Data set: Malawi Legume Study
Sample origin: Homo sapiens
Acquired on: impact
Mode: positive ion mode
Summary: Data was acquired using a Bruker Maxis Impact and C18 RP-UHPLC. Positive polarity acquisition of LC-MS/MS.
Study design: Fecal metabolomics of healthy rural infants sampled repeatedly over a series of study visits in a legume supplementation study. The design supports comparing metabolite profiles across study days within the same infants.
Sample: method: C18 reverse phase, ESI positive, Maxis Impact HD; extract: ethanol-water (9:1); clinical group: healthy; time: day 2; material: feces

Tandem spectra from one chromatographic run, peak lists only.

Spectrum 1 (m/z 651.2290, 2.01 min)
strong (>30%): 337.1053
medium (5-30%): 337.0687 338.1094
weak (<5%): 163.0732 312.0141 336.0186 336.9041 339.3605 346.9554 392.1446 411.8819 413.0752 418.9936 519.2484

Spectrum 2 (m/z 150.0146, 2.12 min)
strong (>30%): 105.0360 106.0366 116.9638 122.0724 126.9704 128.0110 132.0037 132.0988 146.0303 148.0413 150.0130

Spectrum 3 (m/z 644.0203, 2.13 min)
strong (>30%): 241.0374 281.9938 319.1298 388.3576 421.8249 467.9061 542.5574 544.1308 554.5519 569.6600 593.9579 602.0214 641.0030
medium (5-30%): 460.8393

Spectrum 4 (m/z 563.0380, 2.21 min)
strong (>30%): 293.0146
medium (5-30%): 215.0189 215.2092 224.0264 295.0175 311.0262 344.9995 363.0023 403.2438 404.9539 422.1799 443.2400 486.9902 518.9095

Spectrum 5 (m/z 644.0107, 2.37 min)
strong (>30%): 644.0035
medium (5-30%): 158.9591 186.0740 220.0237 253.0883 254.0033 286.9385 392.8935 431.4123 436.1284 449.9147 560.0334 602.0162 603.3535

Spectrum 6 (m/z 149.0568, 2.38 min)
strong (>30%): 149.0601
medium (5-30%): 105.0325
weak (<5%): 81.0352 101.8745 117.0911 124.0159 131.0848 132.0023 146.0106

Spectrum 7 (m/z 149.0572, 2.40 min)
strong (>30%): 149.0603
medium (5-30%): 105.0348
weak (<5%): 86.0647 96.9541 97.0034 99.0021 107.0905 110.0073 122.0204 130.0502 137.0258 143.9477

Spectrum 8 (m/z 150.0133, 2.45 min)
strong (>30%): 122.0183 150.0159
medium (5-30%): 105.0312 105.9649 106.0376

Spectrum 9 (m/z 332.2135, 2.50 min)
strong (>30%): 149.0588 201.1260
medium (5-30%): 86.0946 105.0348 150.0622 151.0676 173.1264 186.0561 199.1541 202.1249 233.0235 268.9631 312.1316 332.2087

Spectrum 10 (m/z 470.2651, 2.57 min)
strong (>30%): 177.0540 470.2714
medium (5-30%): 120.0822 145.0292 147.0452 177.0834 185.1710 206.1202 236.1315 277.1906 294.2235 324.2269 359.9806 366.1292

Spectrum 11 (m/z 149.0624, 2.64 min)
strong (>30%): 149.0590
medium (5-30%): 105.0373 132.0081
weak (<5%): 99.0044 132.1031 140.9499

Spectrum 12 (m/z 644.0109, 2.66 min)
strong (>30%): 644.0146
medium (5-30%): 411.2075 622.0311 641.2354
weak (<5%): 136.0810 193.0771 193.9871 302.9876 325.1591 332.1509 476.0328 602.0265 641.8375 642.2576

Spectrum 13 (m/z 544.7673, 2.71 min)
strong (>30%): 535.7610 536.2776
medium (5-30%): 89.0610 163.0625 283.2127 295.1049 337.1118 407.0750 423.2009 430.3359 448.3500 475.0022 536.7635 537.2546

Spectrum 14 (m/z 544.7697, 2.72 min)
strong (>30%): 535.7626 536.2678
medium (5-30%): 295.1114 332.0346 337.1374 430.3294 448.3373 449.0960 455.9630 512.1425 531.0894 536.7477 537.1550 544.7650

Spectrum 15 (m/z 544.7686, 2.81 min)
strong (>30%): 535.7571 536.2635 536.7679
medium (5-30%): 128.0713 163.0604 195.1132 253.1984 325.1236 337.1054 448.3446 456.2055 456.6990 536.2181 544.7748

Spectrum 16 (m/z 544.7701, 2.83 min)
strong (>30%): 535.7593 536.2623
medium (5-30%): 145.0483 163.0529 295.1036 325.1158 337.1041 364.9984 430.3195 430.3470 456.2000 464.8990 536.7671 537.2698

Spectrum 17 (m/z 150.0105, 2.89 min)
strong (>30%): 105.0331
medium (5-30%): 78.0400 132.0022 138.1446

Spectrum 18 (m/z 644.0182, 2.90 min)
strong (>30%): 644.0138
medium (5-30%): 149.0624 215.1344 231.0938 354.0464 427.0060 429.1388 451.0603 600.6720
weak (<5%): 129.0684 229.1577 506.5371 534.5012 550.9954

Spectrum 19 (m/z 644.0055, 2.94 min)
strong (>30%): 644.0084
medium (5-30%): 337.1052 346.9697 622.0374 641.0141 641.3842
weak (<5%): 183.9564 216.8418 334.0914 482.1353 532.5056 550.9266 563.9205 602.0055

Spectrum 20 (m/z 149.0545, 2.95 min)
strong (>30%): 105.0339
medium (5-30%): 91.0028 97.0104 132.1028 144.9592

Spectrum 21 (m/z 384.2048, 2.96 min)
strong (>30%): 260.1270
medium (5-30%): 107.0502 116.0707 135.1207 149.0550 162.0936 171.0996 185.1577 216.0911 217.0908 254.1702 262.1416 263.1263 384.2036

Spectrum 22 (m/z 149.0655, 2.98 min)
strong (>30%): 105.0343
medium (5-30%): 88.0407 108.0567 111.0342 130.0505 132.0003

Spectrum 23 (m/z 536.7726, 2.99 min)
strong (>30%): 527.7660 528.2627
medium (5-30%): 132.0630 133.0482 145.0476 163.0636 169.0287 233.9684 351.1706 487.5448 528.7850 529.2687 534.2810 535.2454

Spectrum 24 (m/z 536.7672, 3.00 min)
strong (>30%): 527.7632 528.2619
medium (5-30%): 85.0276 112.0751 127.0498 145.0536 163.0623 303.1747 454.2444 528.7623 529.2650
weak (<5%): 296.1058 337.1114 527.9964

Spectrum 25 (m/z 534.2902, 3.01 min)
strong (>30%): 527.7634 528.2677
medium (5-30%): 97.0287 112.0759 167.0248 215.0226 295.1091 325.1191 392.2006 414.3391 487.5463 526.7505 527.2607 528.7642

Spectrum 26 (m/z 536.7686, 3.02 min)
strong (>30%): 527.7630 528.2678
medium (5-30%): 145.0526 288.1134 325.1107 327.1400 406.0374 414.3388 419.0635 487.5587 519.2490 527.2510 528.7710 529.2705

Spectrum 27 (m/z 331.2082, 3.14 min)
strong (>30%): 149.0593 331.2092
medium (5-30%): 150.0622 329.1872
weak (<5%): 105.0352 120.0811 170.8263 193.0419 195.1033 198.0987 275.1481 279.9541 315.1818 329.1285

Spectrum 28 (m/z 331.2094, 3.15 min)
strong (>30%): 149.0593 331.2076
medium (5-30%): 105.0337 329.1962
weak (<5%): 124.0771 142.9473 145.1012 150.0628 170.9335 199.0363 200.0512 254.1210 257.0809 327.0369

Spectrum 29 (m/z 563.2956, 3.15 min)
strong (>30%): 457.2066 526.7640 535.7587 536.2623
medium (5-30%): 115.0398 133.0474 145.0501 161.1334 163.0576 295.1089 383.2924 490.3482 518.2446 527.7505

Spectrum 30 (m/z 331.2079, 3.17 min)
strong (>30%): 149.0589 331.2099
medium (5-30%): 105.0323 150.0582 194.9520 329.1933
weak (<5%): 163.1135 175.0396 211.0859 274.1272 290.1598 291.1562 300.1460 314.1116

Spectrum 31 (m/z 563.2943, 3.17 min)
strong (>30%): 535.7635 536.2651
medium (5-30%): 145.0518 149.0964 165.1026 295.1190 436.9309 457.2193 457.7035 490.3522 526.7525 527.7515 536.7682 556.7615

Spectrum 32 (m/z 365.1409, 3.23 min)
strong (>30%): 365.1373
medium (5-30%): 88.0791 99.0535 137.0570 220.1804 223.0597 225.0814 231.0289 232.9163 244.0978 275.9469 313.1833 339.2289 348.0569

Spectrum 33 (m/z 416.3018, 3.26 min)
strong (>30%): 416.3063
medium (5-30%): 123.1150 138.0926 144.1013 149.0529 152.0713 180.0998 244.1378 261.1057 298.1354 303.1861 343.9490 407.6737 407.9703

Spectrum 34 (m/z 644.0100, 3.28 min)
strong (>30%): 644.0109
medium (5-30%): 124.9948 145.0263 162.0594 241.0805 290.0607 314.9328 319.0023 339.2152 391.0553 429.3892 457.1033 464.5690 642.3735

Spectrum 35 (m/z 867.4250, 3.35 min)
strong (>30%): 440.1777 867.4299
medium (5-30%): 180.0846 180.1026 181.1015 221.0875 303.1688 304.1689 437.1800 441.1774 565.2613 566.2010 709.2526 865.4120

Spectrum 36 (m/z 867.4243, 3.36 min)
strong (>30%): 440.1797 867.4247
medium (5-30%): 180.1015 181.1017 303.1712 423.1503 437.1707 441.1859 565.2607
weak (<5%): 166.0867 274.0995 422.1569 566.2705 638.3135

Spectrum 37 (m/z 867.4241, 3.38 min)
strong (>30%): 180.1020 440.1802 441.1843 867.4233
medium (5-30%): 181.1059 221.0975 291.1727 303.1708 304.1771 362.1331 422.1724 437.1726 565.2643 864.4349

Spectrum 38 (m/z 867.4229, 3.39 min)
strong (>30%): 180.1026 440.1797 867.4210
medium (5-30%): 181.1047 221.0919 275.0963 303.1754 422.1646 437.1704 441.1767 565.2620 593.3262 864.4105 865.4216

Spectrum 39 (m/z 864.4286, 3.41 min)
strong (>30%): 180.1030 440.1758
medium (5-30%): 303.1742 304.1686 305.1336 347.1456 355.1696 422.1771 423.1555 437.1694 441.1857 565.2563 861.6086 864.4310

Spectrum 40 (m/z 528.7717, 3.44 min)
strong (>30%): 528.7728
weak (<5%): 85.0283 89.0582 97.0273 145.0488 163.0618 255.2100 295.1116 296.1081 416.3490 456.7120 457.7116 458.2234 519.7640

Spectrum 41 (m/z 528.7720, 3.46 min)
strong (>30%): 528.7723
medium (5-30%): 416.3524
weak (<5%): 127.0409 133.0488 145.0510 161.1310 163.0620 325.1157 457.2078 457.7061 477.2306 479.1298 519.7667 520.2737

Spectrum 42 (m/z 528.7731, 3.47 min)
strong (>30%): 528.7723
medium (5-30%): 133.0494 416.3554
weak (<5%): 115.0372 127.0382 145.0507 163.0612 329.0814 417.3529 457.1975 457.7090 458.2053 519.7596 520.2820

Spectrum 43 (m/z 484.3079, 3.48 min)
strong (>30%): 484.3066
medium (5-30%): 205.0263 231.0273 251.1640 258.0680 260.9571 303.1643 337.1036 410.0614 436.5146 466.2925 476.2373
weak (<5%): 159.0935 227.1208

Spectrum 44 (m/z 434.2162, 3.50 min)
strong (>30%): 180.1009 303.1698
medium (5-30%): 120.0821 124.0734 138.0914 162.0912 181.0974 202.1003 213.1306 229.0599 304.1703 305.1010 305.1335 405.1335

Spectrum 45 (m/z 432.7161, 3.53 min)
strong (>30%): 180.1029 303.1682
medium (5-30%): 85.0331 124.0735 162.0920 181.1052 229.0765 236.1014 272.0934 301.1539 304.1720 305.1293 313.2179
weak (<5%): 287.1196

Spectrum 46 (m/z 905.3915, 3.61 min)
strong (>30%): 905.4008
medium (5-30%): 174.0656 242.0878 354.2753 359.0965 376.3783 388.8441 459.6897 472.4876 599.2285 611.2457 777.1678 817.3267 859.3312

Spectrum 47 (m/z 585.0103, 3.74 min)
strong (>30%): 343.1642
medium (5-30%): 89.0572 133.0874 137.0649 188.1054 210.1204 211.1024 211.1230 225.1393 265.1750 300.1927 346.1846 465.2281 583.3626

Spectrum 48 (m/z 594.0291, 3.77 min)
strong (>30%): 343.1654 591.3177
medium (5-30%): 211.1240 344.1687 466.2355 592.3219
weak (<5%): 164.0708 212.1262 225.1376 269.1325 283.1490 345.1731 346.1810 467.2386

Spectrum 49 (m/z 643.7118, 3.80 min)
strong (>30%): 133.0882 183.1281 294.8404 302.1728 337.1018 532.9658 543.1522 571.2609 587.0468 636.7250 638.0414
medium (5-30%): 89.0624 131.0757 140.0656

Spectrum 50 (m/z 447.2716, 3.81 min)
strong (>30%): 447.2768
medium (5-30%): 98.9709 124.0754 133.0450 161.1342 163.0677 189.1362 241.1864 315.1165 335.2529 347.1522 393.9639 395.2638 400.1396

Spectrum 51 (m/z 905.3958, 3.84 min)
strong (>30%): 905.3940
medium (5-30%): 239.9603 324.2115 341.1537 366.8005 432.0383 548.0769 583.1444 596.4508 596.5175 601.3185 712.3198 725.2421 737.6378

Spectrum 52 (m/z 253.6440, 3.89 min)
strong (>30%): 224.1257 233.1282 242.1364 251.1413
medium (5-30%): 105.0781 132.0948 150.0671 203.1004 206.1217 215.1154 221.0646 232.1244 245.1373 252.1396

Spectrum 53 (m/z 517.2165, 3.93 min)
strong (>30%): 142.9390 160.9486
medium (5-30%): 89.0589 105.0607 135.1148 136.9368 146.0936 173.0946 279.1410 309.1959 312.6866 412.6572 456.2427 517.2231

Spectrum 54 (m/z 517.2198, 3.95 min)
strong (>30%): 142.9381 517.2224
medium (5-30%): 117.0372 136.9216 144.9297 160.9477 166.8741 172.9567 355.2654 360.4088 392.1423 429.0975 460.2784 482.2012

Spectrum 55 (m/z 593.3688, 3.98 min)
strong (>30%): 343.1657 591.3189
medium (5-30%): 344.1693 413.2353 466.2391 468.2401 529.2133
weak (<5%): 133.0862 164.0710 211.1258 345.1757 467.2374 493.1924 511.2007

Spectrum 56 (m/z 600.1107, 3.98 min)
strong (>30%): 80.0540 89.0592 124.0807 133.0849 155.0981 177.1130 221.1393 243.1533 246.9798
medium (5-30%): 146.0964 175.0955 199.1291 265.1671 299.1420

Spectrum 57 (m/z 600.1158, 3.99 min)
strong (>30%): 89.0590 133.0870 177.1123
medium (5-30%): 87.0420 102.0669 124.0816 146.0953 155.0994 180.1022 188.1029 199.1249 246.9754 254.1450 299.1395

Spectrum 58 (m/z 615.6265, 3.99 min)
strong (>30%): 89.0611 133.0856 177.1120 221.1403
medium (5-30%): 124.0805 131.0699 146.0931 166.0880 188.1015 190.1204 210.1192 371.1986 569.3161 590.2642

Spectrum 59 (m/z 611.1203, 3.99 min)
strong (>30%): 89.0604 102.0682 124.0813 133.0862 155.1027 168.1087 177.1118 180.1005 319.1594
medium (5-30%): 80.0544 137.0680 221.1405 411.2192 609.3323

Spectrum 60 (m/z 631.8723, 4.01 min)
strong (>30%): 89.0594 133.0872 155.0992 168.1052 177.1125 199.1285
medium (5-30%): 102.0661 124.0793 146.0944 166.0940 188.1012 221.1389 243.1526 250.8006
